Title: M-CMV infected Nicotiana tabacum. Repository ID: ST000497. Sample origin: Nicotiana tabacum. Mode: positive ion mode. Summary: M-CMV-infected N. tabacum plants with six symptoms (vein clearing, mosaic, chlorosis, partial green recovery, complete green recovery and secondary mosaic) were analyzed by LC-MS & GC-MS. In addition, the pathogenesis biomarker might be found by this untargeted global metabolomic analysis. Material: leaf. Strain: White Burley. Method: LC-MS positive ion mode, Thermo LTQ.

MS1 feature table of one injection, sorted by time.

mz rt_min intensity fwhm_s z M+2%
224.1 1.59 3.1e4 4 - -
287.0 1.59 2.9e4 11 - -
236.0 1.59 2.2e4 7 - -
446.2 1.59 1.4e4 2 - -
210.0 1.59 6.6e4 20 - -
152.1 1.59 4.1e4 3 - -
295.3 1.59 3.3e4 5 - -
186.1 1.59 3.1e4 10 - -
294.1 1.59 2.6e4 2 - -
260.1 1.59 1.7e4 2 - -
179.2 1.59 1.7e4 11 - -
282.2 1.59 1.5e4 2 - -
121.1 1.59 1.4e4 9 - -
257.1 1.60 2.1e4 2 - -
403.4 1.60 2.0e4 2 - -
317.3 1.60 1.7e4 2 - -
254.2 1.60 1.5e4 3 - -
319.2 1.60 1.5e4 2 - -
146.1 1.61 3.7e4 3 - -
296.0 1.61 3.5e4 9 - -
261.2 1.61 2.1e4 2 - -
404.0 1.61 2.0e4 4 1 -
271.2 1.61 1.9e4 2 - -
242.1 1.61 3.2e4 2 - -
239.2 1.61 2.3e4 2 - -
328.2 1.61 2.2e4 3 1 -
184.1 1.62 2.2e4 11 - -
85.1 1.62 2.2e4 10 - -
238.1 1.62 2.1e4 2 - -
122.0 1.62 1.7e4 2 - -
131.1 1.62 1.5e4 9 - -
233.2 1.62 1.4e4 5 - -
310.2 1.63 1.5e4 5 - -
292.2 1.63 1.4e4 2 - -
209.3 1.64 2.6e4 8 - -
304.1 1.64 7.0e4 9 - -
240.2 1.64 4.0e4 2 - -
226.1 1.64 2.4e4 5 - -
306.2 1.64 1.4e4 2 - -
230.1 1.65 3.5e4 2 1 -
143.1 1.65 1.7e4 10 - -
203.1 1.66 7.2e4 2 - -
191.1 1.66 4.0e4 2 - -
249.2 1.66 2.6e4 2 - -
262.2 1.66 1.8e4 2 - -
92.0 1.67 1.8e4 11 - -
250.2 1.67 1.7e4 10 - -
320.2 1.68 6.3e4 2 1 25
270.0 1.68 6.0e4 2 - -
371.2 1.68 4.6e4 2 1 -
291.3 1.68 1.7e4 2 - -
303.4 1.68 2.8e4 3 - -
311.2 1.68 2.2e4 2 - -
220.1 1.69 7.0e4 2 - -
182.0 1.69 6.8e4 2 - -
328.2 1.69 6.6e4 2 - -
156.1 1.69 6.5e4 2 - -
187.1 1.69 4.6e4 2 - -
189.1 1.69 2.3e4 2 - -
305.1 1.69 2.3e4 10 - -
188.1 1.69 1.9e4 10 - -
234.1 1.70 5.4e4 2 - -
253.2 1.70 2.5e4 2 - -
237.0 1.70 2.1e4 3 - -
294.3 1.70 2.0e4 3 - -
276.3 1.70 1.3e4 3 - -
168.0 1.71 7.2e4 2 - -
375.3 1.71 3.6e4 2 1 17
307.1 1.71 3.5e4 4 - -
239.2 1.71 2.1e4 6 - -
574.4 1.71 2.4e4 2 - -
356.2 1.71 2.1e4 3 - -
459.2 1.71 1.8e4 3 - -
273.2 1.71 1.5e4 3 - -
457.2 1.71 1.4e4 3 - -
213.0 1.72 5.0e4 3 - -
175.0 1.72 2.7e4 2 - -
326.2 1.72 2.1e4 2 - -
374.2 1.72 1.7e4 3 - -
261.2 1.72 1.5e4 2 - -
428.2 1.73 2.9e4 3 - -
363.5 1.73 1.8e4 2 - -
320.1 1.73 3.5e4 3 1 -
538.3 1.73 3.4e4 2 1 -
119.1 1.74 4.2e4 4 - -
134.0 1.74 2.3e4 2 - -
741.2 1.74 1.9e4 3 1 -
494.6 1.74 1.5e4 3 - -
219.2 1.74 1.5e4 5 - -
292.3 1.74 1.4e4 1 - -
366.1 1.75 5.5e4 6 1 -
352.0 1.75 3.6e4 2 1 -
148.1 1.75 3.5e4 9 - -
383.2 1.75 2.8e4 2 1 -
373.2 1.75 1.7e4 4 - -
392.2 1.76 3.0e4 2 1 -
195.0 1.76 2.9e4 4 - -
322.3 1.76 2.4e4 3 - -
230.3 1.76 1.7e4 3 - -
323.4 1.76 1.5e4 4 - -
597.2 1.76 1.5e4 2 - -
807.7 1.76 1.5e4 2 1 -
282.2 1.76 7.0e4 3 - -
443.3 1.76 4.0e4 2 - -
262.1 1.76 2.4e4 2 - -
340.3 1.76 1.4e4 3 - -
275.2 1.77 1.7e4 3 - -
406.3 1.77 1.5e4 3 - -
209.2 1.78 5.1e4 2 - -
296.0 1.78 3.3e4 2 - -
243.2 1.78 3.2e4 2 - -
303.5 1.78 2.3e4 3 - -
395.3 1.78 1.9e4 6 - -
236.1 1.79 3.8e4 4 - -
318.2 1.79 3.0e4 3 - -
276.1 1.79 2.7e4 3 - -
363.4 1.79 1.6e4 3 - -
150.1 1.79 3.0e4 7 - -
307.2 1.79 2.4e4 2 - -
679.1 1.79 2.3e4 2 - -
453.2 1.79 2.2e4 2 1 29
679.8 1.79 2.2e4 3 1 -
237.0 1.81 6.9e4 3 - -
307.1 1.81 4.6e4 2 - -
317.3 1.81 2.8e4 2 - -
316.1 1.81 1.4e4 2 - -
242.1 1.81 6.0e4 2 - -
190.2 1.81 4.2e4 2 - -
128.1 1.81 3.4e4 2 - -
319.2 1.81 2.4e4 2 - -
405.0 1.81 1.4e4 1 - -
465.6 1.81 1.4e4 7 1 -
184.1 1.82 3.9e4 4 - -
208.1 1.82 2.2e4 4 - -
406.2 1.82 2.0e4 3 - -
286.2 1.83 4.4e4 3 - -
114.1 1.83 3.9e4 2 - -
404.3 1.83 3.1e4 3 - -
224.1 1.83 2.1e4 8 - -
291.2 1.83 1.7e4 2 - -
399.2 1.83 1.4e4 2 - -
374.2 1.84 3.2e4 2 - -
92.0 1.84 2.0e4 11 - -
335.3 1.84 1.7e4 2 - -
403.9 1.85 2.0e4 2 - -
388.4 1.86 2.0e4 3 - -
759.6 1.86 1.6e4 3 1 -
80.2 1.86 1.4e4 3 - -
282.3 1.87 5.8e4 2 - -
243.0 1.87 4.2e4 2 - -
821.6 1.87 1.3e4 3 1 20
185.1 1.87 6.8e4 3 - -
364.1 1.87 3.1e4 2 - -
322.6 1.87 2.1e4 4 - -
645.6 1.87 1.8e4 3 1 -
476.5 1.87 1.5e4 2 1 -
298.2 1.88 2.9e4 2 - -
248.1 1.88 1.9e4 5 - -
219.2 1.89 5.1e4 2 - -
303.5 1.89 4.3e4 4 - -
144.1 1.89 3.3e4 2 - -
308.2 1.89 1.7e4 2 - -
295.1 1.89 3.6e4 3 - -
284.2 1.89 2.8e4 2 - -
233.3 1.89 2.4e4 5 - -
249.2 1.89 2.0e4 2 - -
262.2 1.90 2.2e4 2 - -
435.2 1.90 2.1e4 1 1 -
258.2 1.90 1.6e4 4 - -
434.3 1.90 1.4e4 2 - -
343.2 1.91 6.9e4 2 - -
452.1 1.91 6.9e4 2 1 11
302.3 1.91 5.7e4 2 - -
195.1 1.91 5.3e4 5 - -
246.1 1.91 2.9e4 2 - -
536.3 1.91 1.6e4 9 - -
459.3 1.91 1.6e4 3 - -
744.6 1.91 1.4e4 4 - -
573.5 1.91 1.4e4 3 - -
194.1 1.91 3.7e4 3 - -
247.1 1.91 3.5e4 2 - -
449.2 1.91 2.4e4 2 - -
450.1 1.91 2.1e4 2 - -
245.1 1.91 2.1e4 3 - -
260.2 1.91 2.0e4 2 - -
341.3 1.91 1.9e4 2 - -
462.2 1.91 1.5e4 3 - -
362.2 1.91 1.4e4 2 - -
339.1 1.92 3.4e4 2 - -
485.6 1.92 3.3e4 2 1 19
335.9 1.92 1.6e4 4 - -
340.2 1.92 1.5e4 6 - -
193.2 1.92 1.5e4 8 - -
338.1 1.93 2.9e4 2 - -
444.1 1.93 7.0e4 2 1 23
238.9 1.93 4.5e4 2 - -
443.4 1.93 3.7e4 2 - -
392.2 1.93 2.7e4 2 - -
289.2 1.93 2.3e4 3 - -
226.1 1.93 2.1e4 3 - -
430.2 1.93 2.0e4 2 1 -
418.2 1.93 1.9e4 1 - -
352.7 1.93 1.9e4 2 - -
275.3 1.93 1.6e4 2 - -
265.1 1.93 1.4e4 5 - -
225.2 1.94 6.0e4 3 - -
100.0 1.94 4.5e4 3 - -
298.2 1.94 4.3e4 2 - -
297.1 1.94 2.4e4 3 - -
432.3 1.94 2.3e4 3 1 -
283.3 1.94 1.8e4 5 - -
354.2 1.94 1.6e4 2 - -
266.1 1.95 3.0e4 3 - -
192.1 1.95 2.3e4 3 - -
419.4 1.95 1.7e4 3 - -
101.0 1.95 1.5e4 17 - -
300.1 1.95 1.4e4 5 - -
324.1 1.96 6.7e4 4 1 -
391.1 1.96 5.9e4 3 - -
295.5 1.96 6.5e4 5 - -
270.1 1.97 2.7e4 4 - -
449.3 1.97 2.5e4 2 - -
287.0 1.98 6.0e4 42 - -
232.2 1.98 5.2e4 2 - -
138.1 1.98 2.8e4 3 - -
216.2 1.98 2.4e4 4 - -
597.6 1.98 2.1e4 1 - -
329.2 1.98 1.9e4 4 - -
301.3 1.98 1.7e4 4 - -
237.2 1.99 4.5e4 2 - -
350.1 1.99 2.8e4 2 - -
659.6 1.99 2.2e4 4 1 18
82.3 1.99 1.3e4 8 - -
246.2 1.99 5.7e4 2 - -
408.1 2.01 3.8e4 3 - -
399.5 2.01 3.6e4 2 - -
407.3 2.01 1.8e4 2 - -
290.1 2.01 1.5e4 4 - -
503.9 2.01 1.5e4 4 - -
244.0 2.01 7.1e4 2 - -
105.0 2.01 6.2e4 2 - -
153.9 2.01 4.3e4 2 - -
486.1 2.01 3.4e4 2 1 -
512.1 2.01 2.0e4 2 - -
342.1 2.01 2.0e4 2 - -
386.3 2.01 1.4e4 3 - -
284.2 2.02 2.5e4 4 - -
485.5 2.02 1.8e4 4 - -
309.3 2.03 2.5e4 9 - -
409.1 2.03 1.5e4 3 - -
385.3 2.03 1.4e4 3 - -
353.3 2.03 1.4e4 3 - -
627.6 2.03 4.8e4 2 1 -
232.2 2.03 4.3e4 2 - -
182.1 2.03 3.9e4 12 - -
316.2 2.03 3.4e4 2 - -
228.1 2.03 2.0e4 3 - -
226.1 2.03 1.4e4 3 - -
222.1 2.04 1.8e4 8 - -
320.3 2.05 1.5e4 9 - -
188.1 2.06 6.3e4 3 - -
268.2 2.06 2.5e4 2 - -
295.1 2.07 4.4e4 3 - -
248.2 2.07 2.8e4 2 - -
449.3 2.07 2.7e4 2 1 -
178.1 2.08 6.9e4 6 - -
218.2 2.08 6.5e4 2 - -
189.1 2.08 5.2e4 2 - -
233.2 2.08 4.8e4 2 - -
306.2 2.08 4.1e4 2 - -
165.0 2.08 2.7e4 12 - -
179.3 2.08 2.6e4 7 - -
310.2 2.08 2.5e4 3 - -
395.3 2.08 1.4e4 6 - -
305.1 2.09 4.9e4 14 - -
84.0 2.09 4.5e4 14 - -
238.1 2.09 4.2e4 2 - -
307.1 2.09 2.9e4 2 1 -
197.0 2.09 2.9e4 20 - -
440.7 2.09 2.0e4 3 - -
346.2 2.10 6.3e4 3 1 -
341.1 2.10 4.2e4 2 - -
116.0 2.10 3.6e4 14 - -
256.2 2.10 2.3e4 9 - -
296.8 2.10 2.1e4 3 - -
342.2 2.10 1.8e4 3 - -
390.7 2.10 1.7e4 3 - -
441.2 2.10 1.6e4 4 - -
140.1 2.10 1.4e4 3 - -
129.1 2.10 1.4e4 15 - -
302.2 2.10 1.3e4 14 - -
82.3 2.10 1.3e4 5 - -
409.4 2.10 1.3e4 5 - -
231.2 2.10 2.1e4 7 - -
261.1 2.11 4.8e4 2 1 -
266.2 2.12 5.9e4 3 1 -
474.4 2.12 1.4e4 2 - -
319.3 2.13 2.5e4 4 - -
293.2 2.13 1.8e4 2 - -
282.2 2.13 1.8e4 2 - -
264.3 2.13 1.4e4 3 - -
214.2 2.13 3.1e4 4 - -
254.2 2.13 2.9e4 4 - -
94.1 2.13 2.3e4 17 - -
332.2 2.14 5.8e4 2 1 -
257.1 2.14 5.5e4 2 - -
359.3 2.14 2.2e4 3 - -
227.1 2.14 2.2e4 2 - -
337.2 2.14 1.8e4 2 - -
360.2 2.14 1.4e4 3 - -
385.2 2.15 3.7e4 3 - -
364.1 2.15 2.2e4 3 1 -
336.2 2.15 2.1e4 3 - -
565.4 2.15 1.3e4 2 - -
230.2 2.15 3.9e4 6 - -
303.5 2.15 3.0e4 3 - -
364.3 2.15 1.5e4 3 - -
166.1 2.17 6.3e4 2 - -
247.2 2.17 3.9e4 2 - -
208.1 2.18 7.2e4 2 - -
148.0 2.18 2.4e4 14 - -
155.1 2.18 1.5e4 16 - -
354.3 2.19 1.5e4 4 - -
294.9 2.20 2.9e4 2 - -
276.2 2.20 1.8e4 2 - -
191.1 2.20 1.7e4 6 - -
253.2 2.21 3.9e4 2 - -
352.3 2.21 1.6e4 3 - -
177.1 2.21 1.7e4 4 - -
186.1 2.22 6.7e4 6 - -
294.3 2.23 4.7e4 3 - -
206.1 2.23 4.4e4 3 - -
536.2 2.23 1.4e4 7 - -
351.3 2.23 1.3e4 3 - -
322.4 2.23 6.0e4 2 - -
303.5 2.23 5.1e4 3 - -
297.4 2.23 5.1e4 3 - -
301.3 2.23 3.8e4 11 - -
217.1 2.23 3.3e4 14 - -
328.2 2.23 2.7e4 2 - -
158.2 2.23 2.6e4 4 - -
324.1 2.23 2.0e4 4 1 -
157.1 2.23 1.8e4 14 - -
338.1 2.23 1.5e4 2 - -
330.3 2.23 1.5e4 5 - -
573.3 2.23 1.4e4 3 - -
323.1 2.24 5.0e4 2 - -
231.4 2.24 4.2e4 2 - -
307.2 2.24 3.5e4 2 1 -
599.7 2.24 3.3e4 3 1 -
130.1 2.24 2.6e4 2 - -
483.3 2.24 2.1e4 2 - -
423.5 2.24 1.5e4 5 - -
292.4 2.24 1.4e4 5 - -
438.3 2.25 6.5e4 2 - -
361.4 2.25 3.9e4 2 - -
312.2 2.25 1.8e4 4 - -
362.5 2.25 1.6e4 2 - -
340.2 2.25 1.3e4 5 - -
579.3 2.26 3.1e4 2 1 -
295.0 2.26 2.9e4 2 - -
223.1 2.26 2.6e4 3 - -
440.3 2.26 1.9e4 2 - -
318.3 2.26 1.9e4 2 - -
472.2 2.26 1.6e4 3 1 -
283.2 2.26 1.3e4 6 - -
370.1 2.26 6.5e4 2 1 -
487.3 2.26 2.0e4 3 - -
518.1 2.26 1.6e4 2 - -
847.4 2.26 1.6e4 2 - -
496.0 2.26 1.4e4 2 - -
441.1 2.27 5.7e4 2 1 -
647.4 2.27 2.9e4 2 1 -
684.3 2.27 2.6e4 2 - -
282.5 2.27 1.9e4 2 - -
681.3 2.27 1.7e4 2 - -
682.3 2.27 1.6e4 2 - -
518.3 2.27 1.5e4 4 - -
517.5 2.27 1.4e4 4 - -
572.5 2.27 1.5e4 6 - -
414.2 2.28 6.4e4 2 1 13
380.2 2.28 2.0e4 2 - -
235.1 2.28 2.0e4 22 - -
413.4 2.28 1.9e4 2 - -
290.3 2.28 1.9e4 3 - -
293.1 2.28 1.8e4 4 - -
385.3 2.28 1.7e4 3 - -
368.4 2.28 1.5e4 3 - -
341.1 2.28 1.5e4 3 - -
409.1 2.29 4.2e4 2 1 -
276.2 2.29 2.2e4 2 - -
227.1 2.30 4.0e4 2 - -
302.3 2.30 3.0e4 2 - -
237.2 2.30 2.2e4 3 - -
342.2 2.30 1.5e4 3 - -
289.1 2.30 1.5e4 5 - -
255.4 2.30 2.2e4 3 - -
284.1 2.30 1.9e4 4 - -
239.2 2.30 1.6e4 20 - -
117.0 2.30 1.6e4 15 - -
